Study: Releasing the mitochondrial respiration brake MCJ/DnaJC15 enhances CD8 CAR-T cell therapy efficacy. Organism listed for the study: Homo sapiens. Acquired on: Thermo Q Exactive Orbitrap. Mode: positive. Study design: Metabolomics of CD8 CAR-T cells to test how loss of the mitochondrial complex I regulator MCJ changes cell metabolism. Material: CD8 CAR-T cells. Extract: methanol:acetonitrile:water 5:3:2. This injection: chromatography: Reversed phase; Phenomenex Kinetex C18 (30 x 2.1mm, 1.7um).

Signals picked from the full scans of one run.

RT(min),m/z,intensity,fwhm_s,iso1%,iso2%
0.13,128.019,4.8e5,1,-,-
0.14,270.977,2.8e6,1,-,-
0.14,600.283,1.6e6,1,25,-
0.14,135.003,1.6e6,2,-,-
0.14,582.273,1.3e6,1,-,-
0.14,151.035,1.1e6,1,-,-
0.14,263.146,7.2e5,1,-,-
0.14,123.040,5.9e5,2,-,-
0.14,146.165,5.1e5,1,-,-
0.14,226.951,3.3e7,1,4,-
0.14,158.964,7.6e6,2,-,-
0.14,90.977,5.1e6,2,-,-
0.14,242.925,3.1e6,1,-,-
0.14,488.872,2.4e6,1,-,-
0.14,556.859,1.8e6,1,-,-
0.14,322.887,1.7e6,1,-,-
0.14,555.019,1.4e6,1,-,-
0.14,191.077,1.2e6,2,-,-
0.14,403.233,4.6e5,1,-,-
0.14,200.041,3.9e5,2,-,-
0.14,106.950,3.8e5,1,-,-
0.15,351.057,7.5e6,2,9,4
0.15,419.044,5.2e6,1,11,-
0.15,420.885,3.9e6,1,-,-
0.15,352.897,2.8e6,1,-,-
0.15,219.083,2.5e6,2,-,-
0.15,254.899,2.0e6,1,-,-
0.15,487.032,2.0e6,1,-,-
0.15,186.912,1.6e6,2,-,-
0.15,312.858,1.4e6,1,-,-
0.15,478.843,1.3e6,1,-,-
0.15,422.881,1.2e6,1,-,-
0.15,546.831,1.1e6,1,-,-
0.15,232.917,1.0e6,2,-,-
0.15,185.115,9.7e5,3,-,-
0.15,354.894,8.9e5,1,-,-
0.15,544.990,8.6e5,2,-,-
0.15,480.840,8.0e5,1,-,-
0.15,612.978,7.6e5,1,-,-
0.15,300.905,6.4e5,1,-,-
0.15,380.845,5.6e5,1,-,-
0.15,606.786,5.6e5,1,-,-
0.15,479.000,5.1e5,1,-,-
0.15,435.018,4.8e5,1,-,-
0.15,327.015,3.3e5,1,-,-
0.15,204.923,2.9e5,1,-,-
0.15,283.070,7.8e7,2,8,4
0.15,216.923,1.7e7,2,-,-
0.15,299.044,1.6e7,2,8,9
0.15,280.092,1.6e7,2,9,-
0.15,218.920,5.3e6,2,-,-
0.15,301.141,4.3e6,3,17,-
0.15,543.150,4.0e6,2,19,7
0.15,410.856,2.8e6,1,-,-
0.15,232.897,2.5e6,2,-,-
0.15,244.871,2.5e6,2,-,-
0.15,409.016,2.3e6,2,-,-
0.15,400.827,2.1e6,2,-,-
0.15,611.138,2.0e6,1,-,-
0.15,402.824,2.0e6,2,-,-
0.15,412.853,1.9e6,1,-,-
0.15,342.869,1.5e6,1,-,-
0.15,197.101,1.5e6,2,-,-
0.15,477.003,1.4e6,1,-,-
0.15,466.974,1.1e6,2,-,-
0.15,470.811,1.1e6,1,-,-
0.15,468.814,1.0e6,1,-,-
0.15,274.881,9.8e5,2,-,-
0.15,344.866,9.6e5,1,-,-
0.15,559.124,9.6e5,1,-,-
0.15,528.770,9.5e5,1,-,-
0.15,221.019,9.4e5,2,-,-
0.15,234.894,8.8e5,1,-,-
0.15,411.012,8.6e5,1,-,-
0.15,246.868,8.5e5,2,-,-
0.15,534.962,8.5e5,1,-,-
0.15,536.802,8.0e5,1,-,-
0.15,538.799,7.9e5,1,-,-
0.15,324.096,7.8e5,2,-,-
0.15,222.868,7.5e5,2,-,-
0.15,526.773,6.5e5,1,-,-
0.15,604.789,6.4e5,1,-,-
0.15,284.910,6.3e5,1,-,-
0.15,367.031,6.3e5,1,-,-
0.15,596.758,6.1e5,1,-,-
0.15,404.821,5.5e5,2,-,-
0.15,602.949,5.4e5,1,-,-
0.15,592.920,5.2e5,1,-,-
0.15,148.935,5.1e5,1,-,-
0.15,536.958,4.9e5,2,-,-
0.15,462.780,4.7e5,1,-,-
0.15,314.855,4.6e5,1,-,-
0.15,594.760,4.6e5,1,-,-
0.15,290.876,4.6e5,2,-,-
0.15,330.065,4.5e5,1,-,-
0.15,210.888,4.5e5,1,-,-
0.15,370.816,4.4e5,1,-,-
0.15,604.946,4.2e5,1,-,-
0.15,416.822,4.1e5,1,-,-
0.15,426.830,3.8e5,1,-,-
